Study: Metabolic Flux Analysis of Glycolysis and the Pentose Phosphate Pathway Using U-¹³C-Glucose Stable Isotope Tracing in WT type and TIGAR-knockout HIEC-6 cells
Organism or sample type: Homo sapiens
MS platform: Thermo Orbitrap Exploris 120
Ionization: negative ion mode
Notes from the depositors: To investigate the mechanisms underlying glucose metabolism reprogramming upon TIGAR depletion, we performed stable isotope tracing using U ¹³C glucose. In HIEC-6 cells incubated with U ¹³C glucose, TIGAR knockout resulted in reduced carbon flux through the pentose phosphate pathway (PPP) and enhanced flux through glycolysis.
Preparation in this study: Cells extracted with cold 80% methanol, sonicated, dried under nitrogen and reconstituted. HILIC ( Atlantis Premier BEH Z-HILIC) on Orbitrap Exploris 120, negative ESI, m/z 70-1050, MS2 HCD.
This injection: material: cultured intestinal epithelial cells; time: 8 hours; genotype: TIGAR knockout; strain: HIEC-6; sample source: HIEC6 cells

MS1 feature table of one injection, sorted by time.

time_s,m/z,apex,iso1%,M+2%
24,323.220,2.2e5,-,-
24,447.215,1.9e5,-,-
24,748.528,1.0e6,44,21
24,251.202,9.8e5,17,-
24,722.534,9.4e5,-,-
24,357.150,7.7e5,-,-
24,152.035,7.4e5,-,-
24,280.236,7.0e5,-,-
24,722.513,6.8e5,66,-
24,764.544,6.4e5,47,83
24,821.602,5.2e5,-,-
24,193.087,4.9e5,-,-
24,353.210,4.6e5,-,-
24,720.519,3.7e5,49,-
24,445.187,2.9e5,-,-
24,208.073,2.6e5,-,-
24,156.945,2.1e5,-,-
24,557.272,2.0e5,-,-
24,749.552,1.9e5,-,-
24,813.548,1.9e5,-,-
24,690.450,1.3e6,-,-
24,762.529,8.2e5,56,107
24,830.591,5.2e5,-,-
24,249.186,4.8e5,-,-
24,774.545,4.4e5,52,77
24,720.497,4.2e5,58,-
24,802.560,4.1e5,-,-
24,580.268,3.4e5,-,-
24,692.467,3.2e5,31,-
24,582.284,2.7e5,-,-
24,256.228,2.5e5,-,-
24,238.072,2.2e5,-,-
24,837.547,1.8e5,-,-
24,718.482,1.8e5,-,-
24,225.186,1.3e6,13,-
24,329.235,6.2e5,-,-
24,772.527,5.8e5,-,-
24,149.061,5.7e5,-,-
24,664.435,4.6e5,-,-
24,73.029,4.0e5,-,-
24,283.110,3.7e5,-,-
24,298.247,3.3e5,-,-
24,120.032,2.7e5,-,-
24,309.205,2.6e5,-,-
25,666.451,1.4e6,46,12
25,556.268,5.4e5,-,-
25,237.186,4.8e5,-,-
25,742.539,3.6e5,-,-
25,309.153,2.0e5,-,-
25,299.259,1.2e6,21,-
25,691.454,3.9e5,-,-
25,734.461,3.8e5,-,-
25,723.537,3.5e5,-,-
25,349.145,3.1e5,-,-
25,714.508,2.7e5,-,-
25,358.153,2.5e5,-,-
25,283.137,2.2e5,-,-
25,247.170,2.0e5,-,-
25,388.253,2.0e5,-,-
25,330.228,1.9e5,-,-
25,738.508,1.9e5,-,-
25,135.045,1.5e6,11,-
25,269.212,1.4e6,-,-
25,195.139,1.1e6,15,-
25,239.129,7.7e5,-,-
25,144.045,3.8e5,-,-
25,295.228,3.1e5,-,-
25,150.002,2.7e5,-,-
25,765.526,2.7e5,-,-
25,319.228,2.1e5,-,-
25,481.163,1.9e5,-,-
25,534.284,1.9e5,-,-
26,151.040,3.7e5,-,-
26,665.438,2.2e5,-,-
26,136.017,1.9e5,-,-
26,185.155,7.9e5,-,-
26,708.446,4.9e5,48,-
26,207.139,3.3e5,-,-
26,197.020,3.1e5,-,-
26,248.973,2.6e5,-,-
26,281.173,2.2e5,-,-
26,273.186,1.9e5,-,-
26,211.170,9.6e5,19,-
26,235.170,4.4e5,-,-
26,223.170,4.1e5,19,-
26,224.056,3.4e5,-,-
26,311.223,3.1e5,-,-
26,314.216,2.8e5,-,-
26,277.181,2.1e5,-,-
26,191.181,2.1e5,-,-
26,273.171,2.1e5,-,-
26,706.430,2.1e5,-,-
26,121.030,1.5e6,-,-
26,270.216,2.6e5,-,-
26,255.197,1.9e5,-,-
27,225.072,4.8e5,-,-
27,241.145,2.2e5,-,-
27,271.228,1.4e6,23,-
27,761.582,1.0e6,53,11
27,114.934,4.8e5,-,-
